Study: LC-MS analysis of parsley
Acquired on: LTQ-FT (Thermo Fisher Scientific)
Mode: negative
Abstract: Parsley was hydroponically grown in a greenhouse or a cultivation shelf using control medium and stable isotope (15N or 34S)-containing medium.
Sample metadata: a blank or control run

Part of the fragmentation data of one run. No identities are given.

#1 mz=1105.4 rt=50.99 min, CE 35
m/z=976.1; relInt=12 | m/z=1086.0; relInt=100 | m/z=1086.8; relInt=58 | m/z=1103.5; relInt=9

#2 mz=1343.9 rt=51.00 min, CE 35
m/z=1328.4; relInt=100

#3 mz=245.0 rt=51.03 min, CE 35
m/z=180.9; relInt=100 | m/z=200.9; relInt=3 | m/z=226.1; relInt=3 | m/z=227.1; relInt=11

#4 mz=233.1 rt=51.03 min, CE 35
m/z=215.2; relInt=100

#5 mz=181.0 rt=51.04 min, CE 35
m/z=71.1; relInt=6 | m/z=105.0; relInt=4 | m/z=113.0; relInt=49 | m/z=136.9; relInt=100
m/z=139.0; relInt=14 | m/z=140.7; relInt=12 | m/z=152.9; relInt=22 | m/z=163.0; relInt=22
m/z=165.4; relInt=17

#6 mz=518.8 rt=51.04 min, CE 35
m/z=235.0; relInt=26 | m/z=429.4; relInt=22 | m/z=446.4; relInt=35 | m/z=472.7; relInt=54
m/z=473.7; relInt=33 | m/z=474.4; relInt=60 | m/z=476.7; relInt=39 | m/z=482.3; relInt=100
m/z=487.2; relInt=47 | m/z=500.4; relInt=29

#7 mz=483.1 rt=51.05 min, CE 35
m/z=190.2; relInt=14 | m/z=372.2; relInt=18 | m/z=387.3; relInt=54 | m/z=399.9; relInt=14
m/z=414.6; relInt=15 | m/z=418.7; relInt=18 | m/z=437.0; relInt=100 | m/z=455.3; relInt=14
m/z=465.0; relInt=58 | m/z=473.7; relInt=34

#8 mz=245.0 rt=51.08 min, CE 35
m/z=180.9; relInt=100 | m/z=201.0; relInt=7 | m/z=227.3; relInt=3

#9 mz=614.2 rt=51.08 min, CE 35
m/z=266.3; relInt=30 | m/z=528.7; relInt=78 | m/z=556.8; relInt=22 | m/z=557.9; relInt=30
m/z=560.4; relInt=100 | m/z=567.8; relInt=52 | m/z=568.5; relInt=37 | m/z=570.3; relInt=59
m/z=578.8; relInt=64 | m/z=596.9; relInt=45

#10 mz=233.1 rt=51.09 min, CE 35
m/z=215.1; relInt=100

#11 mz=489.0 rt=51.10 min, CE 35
m/z=381.2; relInt=100 | m/z=392.9; relInt=4 | m/z=405.5; relInt=5 | m/z=431.0; relInt=4
m/z=442.3; relInt=24 | m/z=443.3; relInt=11 | m/z=458.0; relInt=11 | m/z=466.7; relInt=4
m/z=470.2; relInt=13 | m/z=470.9; relInt=9

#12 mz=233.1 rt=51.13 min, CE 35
m/z=215.2; relInt=100 | m/z=217.1; relInt=4

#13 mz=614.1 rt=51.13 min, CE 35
m/z=409.3; relInt=21 | m/z=552.2; relInt=21 | m/z=568.0; relInt=88 | m/z=581.9; relInt=70
m/z=591.8; relInt=51 | m/z=593.4; relInt=32 | m/z=595.0; relInt=52 | m/z=595.9; relInt=69
m/z=596.7; relInt=40 | m/z=604.9; relInt=100

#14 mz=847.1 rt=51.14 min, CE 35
m/z=472.0; relInt=21 | m/z=758.0; relInt=31 | m/z=783.2; relInt=93 | m/z=789.4; relInt=100
m/z=800.5; relInt=87 | m/z=803.2; relInt=58 | m/z=804.5; relInt=28 | m/z=826.7; relInt=37
m/z=828.4; relInt=34 | m/z=829.8; relInt=54

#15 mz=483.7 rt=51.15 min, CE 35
m/z=404.7; relInt=60 | m/z=437.1; relInt=61 | m/z=438.1; relInt=70 | m/z=439.0; relInt=67
m/z=442.9; relInt=57 | m/z=448.3; relInt=100 | m/z=448.9; relInt=66 | m/z=463.3; relInt=65
m/z=465.0; relInt=81 | m/z=466.0; relInt=89

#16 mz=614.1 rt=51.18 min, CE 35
m/z=542.1; relInt=75 | m/z=567.7; relInt=52 | m/z=568.9; relInt=35 | m/z=571.1; relInt=80
m/z=577.6; relInt=52 | m/z=590.3; relInt=70 | m/z=595.6; relInt=100 | m/z=597.3; relInt=51
m/z=604.3; relInt=54 | m/z=614.1; relInt=47

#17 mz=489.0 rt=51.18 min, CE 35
m/z=322.2; relInt=3 | m/z=381.1; relInt=100 | m/z=428.4; relInt=6 | m/z=443.1; relInt=8
m/z=471.2; relInt=10

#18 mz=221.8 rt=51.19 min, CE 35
m/z=150.2; relInt=5 | m/z=177.1; relInt=5 | m/z=178.0; relInt=7 | m/z=202.6; relInt=6
m/z=203.9; relInt=100 | m/z=205.1; relInt=9 | m/z=206.5; relInt=4

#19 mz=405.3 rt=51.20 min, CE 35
m/z=308.8; relInt=12 | m/z=337.1; relInt=14 | m/z=341.4; relInt=28 | m/z=359.1; relInt=100
m/z=361.0; relInt=3 | m/z=362.0; relInt=9 | m/z=369.0; relInt=5 | m/z=370.2; relInt=5
m/z=387.1; relInt=22 | m/z=402.1; relInt=11

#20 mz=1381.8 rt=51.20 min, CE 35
m/z=1382.0; relInt=100

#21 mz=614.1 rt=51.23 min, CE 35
m/z=529.1; relInt=52 | m/z=531.7; relInt=51 | m/z=545.9; relInt=100 | m/z=566.3; relInt=62
m/z=569.5; relInt=27 | m/z=578.3; relInt=76 | m/z=591.9; relInt=45 | m/z=595.5; relInt=26
m/z=599.9; relInt=65 | m/z=605.8; relInt=34

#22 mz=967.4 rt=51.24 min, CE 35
m/z=864.9; relInt=38 | m/z=906.0; relInt=100 | m/z=920.8; relInt=92 | m/z=921.7; relInt=54
m/z=939.6; relInt=33

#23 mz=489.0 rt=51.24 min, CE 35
m/z=381.1; relInt=100 | m/z=393.4; relInt=3 | m/z=441.9; relInt=4 | m/z=443.0; relInt=11
m/z=443.7; relInt=4 | m/z=451.2; relInt=4 | m/z=452.2; relInt=6 | m/z=471.4; relInt=10
m/z=488.8; relInt=6

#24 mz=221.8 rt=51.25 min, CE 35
m/z=172.8; relInt=4 | m/z=176.9; relInt=6 | m/z=178.0; relInt=5 | m/z=203.9; relInt=100

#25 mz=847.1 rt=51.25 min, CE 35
m/z=784.3; relInt=100 | m/z=800.7; relInt=37 | m/z=810.4; relInt=70 | m/z=811.8; relInt=51
m/z=823.9; relInt=56 | m/z=828.9; relInt=66

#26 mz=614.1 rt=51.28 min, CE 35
m/z=280.1; relInt=53 | m/z=462.5; relInt=100 | m/z=517.9; relInt=59 | m/z=539.9; relInt=62
m/z=567.9; relInt=75 | m/z=569.0; relInt=29 | m/z=570.1; relInt=42 | m/z=591.0; relInt=25
m/z=600.0; relInt=93 | m/z=613.9; relInt=73

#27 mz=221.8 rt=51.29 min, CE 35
m/z=177.2; relInt=12 | m/z=178.3; relInt=3 | m/z=203.1; relInt=17 | m/z=203.9; relInt=100
m/z=221.8; relInt=4

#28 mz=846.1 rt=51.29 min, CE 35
m/z=724.4; relInt=8 | m/z=791.9; relInt=34 | m/z=802.6; relInt=16 | m/z=808.0; relInt=27
m/z=809.6; relInt=32 | m/z=810.3; relInt=8 | m/z=827.9; relInt=100 | m/z=828.6; relInt=77
m/z=845.8; relInt=9

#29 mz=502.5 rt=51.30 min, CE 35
m/z=243.2; relInt=13 | m/z=302.4; relInt=11 | m/z=375.0; relInt=19 | m/z=406.2; relInt=35
m/z=433.2; relInt=14 | m/z=456.1; relInt=100 | m/z=458.0; relInt=32 | m/z=480.9; relInt=34
m/z=484.2; relInt=86 | m/z=485.3; relInt=48

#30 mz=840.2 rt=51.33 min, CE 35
m/z=314.5; relInt=31 | m/z=693.5; relInt=100 | m/z=775.8; relInt=37 | m/z=778.8; relInt=13
m/z=785.7; relInt=36 | m/z=794.4; relInt=66 | m/z=798.8; relInt=32 | m/z=820.3; relInt=40
m/z=822.1; relInt=39 | m/z=831.1; relInt=13

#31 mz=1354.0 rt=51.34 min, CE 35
m/z=671.6; relInt=100

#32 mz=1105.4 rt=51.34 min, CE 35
m/z=893.9; relInt=40 | m/z=1041.5; relInt=29 | m/z=1059.3; relInt=37 | m/z=1086.4; relInt=100
m/z=1105.6; relInt=38

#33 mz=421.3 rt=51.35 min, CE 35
m/z=321.0; relInt=43 | m/z=323.2; relInt=43 | m/z=375.0; relInt=100 | m/z=376.8; relInt=29
m/z=378.0; relInt=23 | m/z=385.3; relInt=96 | m/z=386.3; relInt=59 | m/z=398.0; relInt=26
m/z=403.4; relInt=41 | m/z=404.3; relInt=34

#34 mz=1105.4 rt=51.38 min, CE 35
m/z=894.0; relInt=69 | m/z=1086.3; relInt=100 | m/z=1105.0; relInt=51

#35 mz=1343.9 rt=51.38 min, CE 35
m/z=1143.4; relInt=81 | m/z=1229.2; relInt=100

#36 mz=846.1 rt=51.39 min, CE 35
m/z=721.7; relInt=58 | m/z=743.2; relInt=38 | m/z=749.8; relInt=43 | m/z=756.2; relInt=69
m/z=767.3; relInt=97 | m/z=773.8; relInt=67 | m/z=799.7; relInt=100 | m/z=808.4; relInt=89
m/z=836.7; relInt=99

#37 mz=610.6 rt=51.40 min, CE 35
m/z=301.2; relInt=55 | m/z=494.3; relInt=61 | m/z=521.0; relInt=28 | m/z=542.3; relInt=34
m/z=556.4; relInt=49 | m/z=564.9; relInt=60 | m/z=578.1; relInt=39 | m/z=592.3; relInt=100
m/z=601.3; relInt=67 | m/z=610.9; relInt=53

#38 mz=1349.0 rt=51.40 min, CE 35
m/z=1290.8; relInt=15 | m/z=1322.6; relInt=100 | m/z=1349.0; relInt=14

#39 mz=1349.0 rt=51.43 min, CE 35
m/z=1301.5; relInt=100 | m/z=1349.3; relInt=92

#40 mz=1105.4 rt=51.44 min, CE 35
m/z=652.6; relInt=16 | m/z=1027.1; relInt=47 | m/z=1064.4; relInt=100 | m/z=1074.1; relInt=62
m/z=1086.6; relInt=25 | m/z=1105.5; relInt=59

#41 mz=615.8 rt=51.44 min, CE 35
m/z=426.4; relInt=23 | m/z=435.9; relInt=27 | m/z=467.2; relInt=35 | m/z=547.1; relInt=50
m/z=563.1; relInt=28 | m/z=570.1; relInt=100 | m/z=579.5; relInt=57 | m/z=587.4; relInt=28
m/z=597.3; relInt=81 | m/z=598.4; relInt=37

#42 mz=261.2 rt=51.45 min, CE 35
m/z=243.2; relInt=100

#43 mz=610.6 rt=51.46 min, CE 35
m/z=458.4; relInt=15 | m/z=546.8; relInt=27 | m/z=551.6; relInt=34 | m/z=564.9; relInt=100
m/z=566.3; relInt=18 | m/z=567.1; relInt=16 | m/z=573.6; relInt=45 | m/z=592.2; relInt=57
m/z=593.2; relInt=53 | m/z=596.6; relInt=24

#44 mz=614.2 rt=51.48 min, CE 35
m/z=313.2; relInt=38 | m/z=467.8; relInt=58 | m/z=539.9; relInt=85 | m/z=546.9; relInt=26
m/z=552.6; relInt=32 | m/z=567.9; relInt=100 | m/z=569.9; relInt=29 | m/z=574.8; relInt=25
m/z=577.9; relInt=52 | m/z=607.4; relInt=58

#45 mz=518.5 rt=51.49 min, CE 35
m/z=408.1; relInt=26 | m/z=454.8; relInt=30 | m/z=455.7; relInt=37 | m/z=459.7; relInt=33
m/z=472.3; relInt=27 | m/z=473.3; relInt=34 | m/z=482.1; relInt=100 | m/z=497.4; relInt=46
m/z=500.1; relInt=46 | m/z=518.8; relInt=26

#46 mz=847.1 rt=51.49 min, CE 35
m/z=392.0; relInt=40 | m/z=756.3; relInt=22 | m/z=800.5; relInt=18 | m/z=810.7; relInt=15
m/z=829.0; relInt=100

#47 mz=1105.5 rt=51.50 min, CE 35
m/z=903.9; relInt=49 | m/z=1086.0; relInt=100 | m/z=1086.7; relInt=69

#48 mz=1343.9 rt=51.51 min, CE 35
m/z=1325.4; relInt=100

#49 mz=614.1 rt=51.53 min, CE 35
m/z=498.1; relInt=68 | m/z=517.8; relInt=68 | m/z=525.9; relInt=34 | m/z=567.3; relInt=27
m/z=568.0; relInt=65 | m/z=570.9; relInt=40 | m/z=591.5; relInt=62 | m/z=595.9; relInt=100
m/z=596.7; relInt=30 | m/z=605.0; relInt=42

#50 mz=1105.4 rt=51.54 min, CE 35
m/z=1041.0; relInt=31 | m/z=1072.9; relInt=100 | m/z=1086.3; relInt=40 | m/z=1096.5; relInt=32
m/z=1105.6; relInt=32

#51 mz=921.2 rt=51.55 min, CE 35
m/z=810.3; relInt=65 | m/z=815.8; relInt=34 | m/z=822.4; relInt=34 | m/z=824.9; relInt=48
m/z=856.8; relInt=55 | m/z=863.9; relInt=100 | m/z=896.9; relInt=26 | m/z=903.8; relInt=32
m/z=912.0; relInt=23 | m/z=921.4; relInt=20

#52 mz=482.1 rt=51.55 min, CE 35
m/z=199.4; relInt=41 | m/z=332.0; relInt=34 | m/z=334.9; relInt=24 | m/z=376.2; relInt=22
m/z=385.9; relInt=20 | m/z=420.0; relInt=78 | m/z=438.0; relInt=53 | m/z=439.1; relInt=68
m/z=446.1; relInt=29 | m/z=463.7; relInt=100

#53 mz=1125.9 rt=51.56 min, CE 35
m/z=1095.9; relInt=100 | m/z=1107.5; relInt=68

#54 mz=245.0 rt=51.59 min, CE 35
m/z=180.9; relInt=100 | m/z=227.2; relInt=5

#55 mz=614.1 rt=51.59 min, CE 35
m/z=259.7; relInt=28 | m/z=465.2; relInt=37 | m/z=529.8; relInt=62 | m/z=546.3; relInt=46
m/z=549.8; relInt=30 | m/z=551.5; relInt=30 | m/z=568.0; relInt=81 | m/z=570.1; relInt=58
m/z=595.4; relInt=90 | m/z=596.3; relInt=100

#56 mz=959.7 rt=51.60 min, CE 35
m/z=748.7; relInt=51 | m/z=889.8; relInt=33 | m/z=906.6; relInt=49 | m/z=932.2; relInt=100
m/z=939.5; relInt=40 | m/z=941.4; relInt=55

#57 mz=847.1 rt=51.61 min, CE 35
m/z=468.5; relInt=40 | m/z=673.1; relInt=32 | m/z=762.0; relInt=46 | m/z=785.7; relInt=22
m/z=800.6; relInt=78 | m/z=805.8; relInt=60 | m/z=828.4; relInt=22 | m/z=829.8; relInt=100
m/z=847.4; relInt=63

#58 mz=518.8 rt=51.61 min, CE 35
m/z=444.4; relInt=15 | m/z=460.5; relInt=57 | m/z=473.0; relInt=100 | m/z=474.1; relInt=21
m/z=482.3; relInt=19 | m/z=490.8; relInt=11 | m/z=498.4; relInt=15 | m/z=500.3; relInt=44
m/z=501.1; relInt=23 | m/z=510.4; relInt=41

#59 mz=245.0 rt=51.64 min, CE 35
m/z=181.0; relInt=100 | m/z=201.1; relInt=4 | m/z=227.2; relInt=6

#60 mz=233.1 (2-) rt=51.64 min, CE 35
m/z=215.2; relInt=100
